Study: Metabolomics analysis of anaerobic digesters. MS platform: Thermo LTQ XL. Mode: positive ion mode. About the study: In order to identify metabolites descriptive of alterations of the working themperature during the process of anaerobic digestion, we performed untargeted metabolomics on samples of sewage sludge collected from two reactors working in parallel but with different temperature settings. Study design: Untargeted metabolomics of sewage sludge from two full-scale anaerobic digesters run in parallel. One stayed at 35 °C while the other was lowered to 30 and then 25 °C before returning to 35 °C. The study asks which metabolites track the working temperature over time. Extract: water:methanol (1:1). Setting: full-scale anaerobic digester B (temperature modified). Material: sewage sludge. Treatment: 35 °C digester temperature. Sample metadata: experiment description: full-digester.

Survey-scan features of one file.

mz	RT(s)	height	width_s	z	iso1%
289.112	528	9.8e3	7	-	-
132.101	529	2.6e5	4	-	-
587.830	529	5.6e4	13	2	52
598.295	529	2.8e4	10	1	32
73.076	529	9.1e3	9	-	-
370.295	530	9.8e3	19	-	-
64.015	531	3.9e5	10	-	-
577.365	531	8.2e4	9	2	45
81.987	531	2.7e4	11	-	-
590.307	531	1.6e4	12	-	-
542.796	531	1.3e4	16	-	-
524.305	531	9.2e3	30	-	-
541.337	532	4.0e4	14	2	63
60.055	532	3.2e4	9	-	-
105.042	532	1.0e4	6	-	-
241.049	532	9.7e3	13	-	-
129.102	532	8.7e3	21	-	-
551.802	533	2.9e4	20	-	-
112.896	533	1.7e4	10	-	-
359.228	533	9.7e3	13	-	-
563.350	534	3.0e4	21	2	64
588.833	534	1.4e4	17	-	-
562.266	535	1.3e4	20	-	-
165.109	536	6.0e4	7	-	-
598.796	536	2.3e4	13	-	-
599.378	536	5.7e4	18	2	72
112.895	536	1.9e4	13	-	-
609.843	537	5.1e4	13	2	54
325.068	537	1.2e4	8	-	-
564.809	537	1.2e4	12	-	-
79.988	537	8.3e3	20	-	-
104.992	538	3.2e4	12	-	-
573.814	538	3.1e4	16	2	53
126.022	538	1.7e4	7	-	-
288.116	538	1.5e4	35	-	-
554.345	538	1.4e4	18	2	74
146.093	538	1.2e4	5	-	-
199.180	538	9.2e3	15	-	-
60.349	538	8.3e3	29	-	-
64.015	539	4.1e5	5	-	-
